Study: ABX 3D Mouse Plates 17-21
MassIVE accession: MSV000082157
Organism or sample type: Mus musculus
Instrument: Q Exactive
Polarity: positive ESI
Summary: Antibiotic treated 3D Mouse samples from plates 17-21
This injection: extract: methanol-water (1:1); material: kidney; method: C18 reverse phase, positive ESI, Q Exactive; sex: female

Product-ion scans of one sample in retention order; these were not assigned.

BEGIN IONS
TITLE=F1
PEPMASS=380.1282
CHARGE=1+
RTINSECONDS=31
104.1068 34
125.0000 9
142.0858 11
147.0221 12
151.9838 11
184.0730 61
184.0967 12
217.2028 7
292.1445 8
293.0977 10
338.8501 8
380.1310 100
END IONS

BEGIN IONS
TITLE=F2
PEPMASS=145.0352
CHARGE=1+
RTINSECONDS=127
84.9597 19
97.0076 8
121.9660 12
122.0191 100
126.9552 5
END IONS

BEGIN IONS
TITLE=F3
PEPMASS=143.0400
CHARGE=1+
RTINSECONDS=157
59.9307 5
60.9870 4
78.9972 7
84.9598 34
97.0075 23
102.0130 9
102.9702 6
118.9674 21
119.9684 4
120.0235 100
120.9649 12
END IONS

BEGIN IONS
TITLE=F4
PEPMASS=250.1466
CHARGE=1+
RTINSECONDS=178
54.9806 4
69.0702 10
185.9278 57
203.9383 91
208.9435 96
226.9543 100
250.1437 11
END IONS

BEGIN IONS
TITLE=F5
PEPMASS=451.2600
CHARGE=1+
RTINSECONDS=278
57.9432 5
339.8125 8
443.3175 8
446.4234 8
451.2655 100
END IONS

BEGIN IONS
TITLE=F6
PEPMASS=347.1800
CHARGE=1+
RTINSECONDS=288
71.0859 11
81.0703 8
93.0700 7
99.0039 6
101.0599 9
111.0443 9
121.0649 9
131.0860 7
133.9070 6
147.0807 10
163.0750 7
163.1120 13
315.1961 12
347.1835 100
END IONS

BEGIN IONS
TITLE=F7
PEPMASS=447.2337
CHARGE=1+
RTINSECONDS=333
71.9168 2
73.0079 2
119.0854 20
120.0895 4
184.0743 5
447.2347 100
END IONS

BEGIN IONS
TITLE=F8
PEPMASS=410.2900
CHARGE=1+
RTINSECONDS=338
56.9458 74
107.0491 87
108.0404 95
116.0436 74
129.0546 86
184.0722 86
189.0072 100
END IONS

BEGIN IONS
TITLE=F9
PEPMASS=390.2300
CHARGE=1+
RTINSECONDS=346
71.0859 13
99.0807 10
168.0066 10
312.1028 11
349.1446 36
390.2338 100
END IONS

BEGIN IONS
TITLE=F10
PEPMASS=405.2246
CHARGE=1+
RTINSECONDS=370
80.0382 5
86.0962 6
127.8344 6
164.0809 13
184.0732 12
191.1039 7
249.1090 11
317.1359 100
365.1397 24
383.1507 10
405.2204 54
END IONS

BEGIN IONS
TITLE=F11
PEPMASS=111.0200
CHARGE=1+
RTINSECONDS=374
70.9421 13
70.9581 15
72.9372 5
77.9989 13
87.0041 100
88.0042 44
88.9524 6
88.9684 5
89.0020 5
96.0094 8
97.0095 18
END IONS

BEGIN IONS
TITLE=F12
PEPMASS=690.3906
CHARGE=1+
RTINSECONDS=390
86.0963 27
184.0731 100
406.7375 5
507.3289 12
631.3198 5
END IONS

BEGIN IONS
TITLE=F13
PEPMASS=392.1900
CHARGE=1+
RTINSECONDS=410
333.1534 5
349.1477 14
351.1611 73
369.1727 100
370.1736 5
END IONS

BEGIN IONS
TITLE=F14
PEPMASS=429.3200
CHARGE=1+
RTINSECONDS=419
82.0013 3
84.8646 3
172.7957 3
184.0729 18
429.3172 100
END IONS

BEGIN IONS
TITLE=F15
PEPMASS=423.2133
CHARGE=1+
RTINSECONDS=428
86.0963 5
184.0736 24
378.7421 5
423.2135 100
END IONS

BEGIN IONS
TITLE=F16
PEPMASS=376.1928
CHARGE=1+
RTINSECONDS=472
331.1352 7
333.1501 18
334.1623 8
335.1660 100
336.1696 11
END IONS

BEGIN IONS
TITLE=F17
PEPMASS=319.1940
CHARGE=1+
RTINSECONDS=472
56.9651 6
58.0484 5
60.9335 6
67.0545 7
81.0699 6
175.9518 6
177.0370 6
319.1938 100
END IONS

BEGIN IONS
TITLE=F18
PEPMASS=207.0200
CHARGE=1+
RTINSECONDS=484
115.9640 100
116.9722 5
133.9745 28
165.9907 7
184.0015 11
END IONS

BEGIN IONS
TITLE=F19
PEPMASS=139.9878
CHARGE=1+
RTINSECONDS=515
57.9352 17
74.0966 7
98.9612 9
116.9718 100
END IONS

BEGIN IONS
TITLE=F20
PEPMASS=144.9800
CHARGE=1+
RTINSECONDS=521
62.9294 22
103.9554 12
121.9660 100
144.9820 5
END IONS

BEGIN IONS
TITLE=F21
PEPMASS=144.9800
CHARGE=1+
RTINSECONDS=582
62.9294 21
103.9555 13
121.9660 100
144.9819 5
END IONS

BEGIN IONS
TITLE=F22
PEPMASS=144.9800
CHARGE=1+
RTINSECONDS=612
62.9294 24
103.9554 10
121.9660 100
END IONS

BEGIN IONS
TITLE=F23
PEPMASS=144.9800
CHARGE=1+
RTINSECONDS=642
62.9294 18
103.9554 11
121.9660 100
144.9820 5
END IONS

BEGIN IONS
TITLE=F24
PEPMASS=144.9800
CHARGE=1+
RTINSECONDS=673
62.9294 19
103.9555 11
121.9660 100
144.9823 4
END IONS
